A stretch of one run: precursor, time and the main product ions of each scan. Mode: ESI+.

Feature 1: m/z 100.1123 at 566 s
100.1150	98
83.0880	76
58.0692	11
55.0585	100
53.0411	5

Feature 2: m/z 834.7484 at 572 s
834.7447	100
817.6910	3
603.5374	3
577.5169	11
575.4991	7
549.4855	14
547.4646	3
521.4525	5
184.0728	12
88.1134	15

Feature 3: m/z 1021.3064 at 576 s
1021.2934	100
972.7755	1
961.5016	2
959.0698	1
59.0634	5

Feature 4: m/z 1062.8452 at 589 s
1027.6367	99
873.6761	91
824.7094	100
824.6533	67
88.1152	51

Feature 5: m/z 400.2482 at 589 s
400.2502	48
383.3477	4
383.2751	12
383.2303	2
382.3129	8
271.1543	8
102.1269	3
88.1131	100
74.0966	3

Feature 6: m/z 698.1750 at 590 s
656.1695	8
638.1998	2
638.1537	100
594.1672	13
594.1465	5
521.1331	18

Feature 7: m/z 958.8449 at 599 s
941.8063	14
941.7507	8
900.7092	100
876.7228	10
876.6965	6
873.6915	6
659.5588	19
637.5124	6
613.5074	10
603.5246	6

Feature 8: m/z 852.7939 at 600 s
852.7916	100
817.6649	12
801.6378	15
787.6216	7
765.6106	8
705.6566	3
297.0534	3
184.0735	7
102.1293	16
88.1145	4

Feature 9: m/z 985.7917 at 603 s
985.7867	100
927.7754	6
927.7277	36
925.7192	67
903.7635	3
903.7087	3
825.6732	4
647.4856	3
640.5133	3
575.4873	4

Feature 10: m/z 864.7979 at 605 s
864.7883	100
847.8302	1
847.7324	2
763.5906	2
591.5025	1
579.5255	3
577.5212	5
551.5019	22
549.4845	2
88.1131	14

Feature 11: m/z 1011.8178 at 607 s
1011.8034	100
953.7476	13
951.7310	17
951.6756	7
929.7491	11
926.7315	13
901.7396	2
853.7023	4
132.1370	2
59.0640	5

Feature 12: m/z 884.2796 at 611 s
884.2787	100
867.7391	10
625.5215	6
612.8828	13
611.8770	17
611.5009	7
581.8293	10
580.8244	24
579.8203	27
563.4986	45

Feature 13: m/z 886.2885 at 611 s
886.2928	100
614.8893	3
613.8890	29
612.8797	2
582.8357	5
581.8318	50
580.8270	5
565.5074	3
564.5024	8
563.5005	4

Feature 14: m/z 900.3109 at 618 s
883.7631	22
882.7589	14
627.5239	16
626.5195	28
601.5068	11
600.5046	20
599.5020	8
579.5234	46
578.5199	100
577.5168	42

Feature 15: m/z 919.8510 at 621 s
919.8478	18
615.8964	31
614.8923	100
613.8893	50
612.8803	3
88.1133	4

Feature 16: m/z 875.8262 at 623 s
858.7581	28
604.5347	13
603.5329	5
602.5187	100
601.5161	59
578.5184	84
577.5155	52
576.5031	89
575.5002	57
552.5040	6

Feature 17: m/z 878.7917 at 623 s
878.7933	100
605.5325	9
604.5273	13
603.5210	8
602.5198	6
581.5273	6
580.5253	10
579.5190	14
578.5098	15
577.5069	10

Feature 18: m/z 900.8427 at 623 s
883.7715	32
865.7570	5
627.5317	19
603.5308	68
601.5153	100
599.5016	7
577.5173	16
575.5014	5
553.5068	6
552.5049	6

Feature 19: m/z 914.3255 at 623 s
914.3207	100
614.8924	2
613.8895	14
612.8828	31
611.8760	48
610.8702	59
609.8638	54
608.8580	7

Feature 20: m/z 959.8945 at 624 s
957.3687	9
956.8054	8
930.7545	12
899.7203	12
613.8887	20
612.8849	25
103.1321	13
102.1288	100
60.0826	9
59.0635	62

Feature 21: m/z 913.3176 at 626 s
913.3188	100
613.8892	4
612.8834	10
611.8775	16
610.8715	24
609.8659	29
608.8588	24
607.8531	2
592.5380	2
591.5333	3

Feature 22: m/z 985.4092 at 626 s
985.4090	100
102.1292	2
89.1176	1
88.1141	12

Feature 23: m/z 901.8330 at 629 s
884.7729	61
628.5347	87
627.5314	38
602.5190	29
580.5342	35
579.5320	19
578.5199	100
577.5164	58
552.5045	40
551.5015	25

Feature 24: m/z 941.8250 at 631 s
941.8223	100
924.8074	2
883.7661	8
881.7585	11
856.7502	14
839.7634	2
639.5085	2
603.5364	2
592.5404	2
59.0627	3

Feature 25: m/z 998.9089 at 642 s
998.9029	100
995.6495	1
981.8092	1
957.8008	1
938.7213	1
858.7581	1
653.5583	1
627.5478	1
88.1141	11
88.0785	1

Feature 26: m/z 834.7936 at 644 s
834.7859	100
774.5726	16
591.5754	9
575.4986	17
563.5378	63
561.5213	47
549.4913	9
537.5237	47
535.5048	14
184.0729	20

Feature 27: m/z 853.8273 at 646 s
580.5356	100
579.5322	48
566.5183	4
552.5049	55
551.5000	30

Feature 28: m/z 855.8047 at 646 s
855.8019	100
599.4992	2
582.5427	25
581.5394	28
580.5356	14
579.5279	4
554.5104	12
553.5073	20
552.5078	9
551.4998	3

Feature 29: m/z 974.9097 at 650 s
974.9069	100
939.9778	1
873.7818	40
872.7665	9
605.5485	1
603.5302	4
580.5363	4
579.5414	2
126.1027	1
88.1134	10

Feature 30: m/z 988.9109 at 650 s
988.8995	100
971.7560	24
971.7302	49
872.8036	41
872.7626	24
871.7811	39
580.5365	24
579.5247	41
140.0694	31
102.1270	21

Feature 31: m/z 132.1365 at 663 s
132.1390	100
115.1350	4
114.1283	5
100.1132	4
90.0927	3
86.0978	80
74.0618	2
72.0838	3
58.0687	11

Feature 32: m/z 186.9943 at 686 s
186.9944	66
169.9659	49
169.0839	7
145.9650	11
145.0971	25
127.9559	34
113.9727	5
104.9930	100
85.9470	5
54.9419	5

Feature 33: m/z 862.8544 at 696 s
862.8522	100
845.8343	5
591.6044	8
589.5883	72
563.5729	52
561.5551	3
257.2462	1

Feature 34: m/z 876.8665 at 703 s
876.8704	100
859.8459	2
605.6207	2
603.6027	49
603.5320	4
577.5896	76
577.5180	6
575.5716	3

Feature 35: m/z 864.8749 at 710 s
864.8708	92
591.6047	100
563.5729	44

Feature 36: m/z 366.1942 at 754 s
366.1985	32
331.2513	6
282.1815	5
279.0926	100
223.1080	4
201.0455	11
88.1133	59

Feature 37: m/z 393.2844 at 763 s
333.0229	6
332.9500	6
281.1631	11
280.1642	6
169.0379	9
168.0360	13
167.0325	11
151.0280	60
150.0264	100
149.0232	100

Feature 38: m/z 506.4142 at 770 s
506.4203	28
116.1437	100
102.1291	2
88.1135	17
74.0975	2

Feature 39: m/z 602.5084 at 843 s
585.4484	5
537.2487	5
525.2268	5
417.2588	12
416.2533	9
415.2464	2
133.0865	4
88.1129	100

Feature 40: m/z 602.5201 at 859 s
585.4462	4
585.4260	3
555.2676	2
417.2585	11
416.2524	7
415.2454	3
133.0863	4
88.1134	100

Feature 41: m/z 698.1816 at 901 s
698.1755	55
656.1631	8
638.1539	100
594.1641	19
521.1375	12
498.1485	2

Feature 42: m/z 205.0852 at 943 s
188.0974	13
187.9944	47
186.9927	75
170.9685	65
170.0893	15
169.9664	100
163.9685	70
128.9580	31
127.9563	64
122.9424	21

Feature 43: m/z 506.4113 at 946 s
116.1435	100
102.1291	3
88.1125	20

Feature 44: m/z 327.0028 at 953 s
327.0063	100
266.9889	30
250.9990	58
233.0343	14
215.0258	31
174.9916	60
153.0694	15
152.0608	18
98.9852	96
88.1130	17

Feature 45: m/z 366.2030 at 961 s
366.1979	29
349.2509	3
331.2496	2
282.1819	2
279.0928	100
223.1057	4
201.0453	10
88.1134	57

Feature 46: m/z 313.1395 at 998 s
313.1432	58
296.1885	2
269.0347	8
239.0681	5
212.1320	3
205.0860	32
149.0229	100
105.0291	4
91.0556	75
88.1142	3

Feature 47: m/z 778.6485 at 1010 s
778.6533	80
761.6308	13
743.6185	100
725.6029	11
713.5744	5
491.3413	5
473.3284	29
461.2916	8
221.0469	17
116.1440	10

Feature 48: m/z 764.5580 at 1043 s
764.5652	100
663.4492	2
623.4931	2
617.1746	26
616.1729	4
579.5312	29
184.0718	1
102.1286	8
88.1129	1

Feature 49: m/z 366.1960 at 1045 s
366.1973	34
349.2674	3
331.2575	4
324.1971	2
282.1818	2
279.0926	100
223.1077	4
201.0454	11
88.1134	56

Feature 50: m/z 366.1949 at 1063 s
366.1983	31
349.2785	2
331.2484	2
324.1895	3
282.1806	4
279.0924	100
223.1073	3
201.0462	12
88.1136	42

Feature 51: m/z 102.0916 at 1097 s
102.0936	73
74.0987	9
72.0844	3
60.0849	18
60.0481	100
58.0686	12

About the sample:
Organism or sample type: Homo sapiens
Material: postmortem serum
Method: positive mode
Clinical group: control (non-SIDS death)
Project: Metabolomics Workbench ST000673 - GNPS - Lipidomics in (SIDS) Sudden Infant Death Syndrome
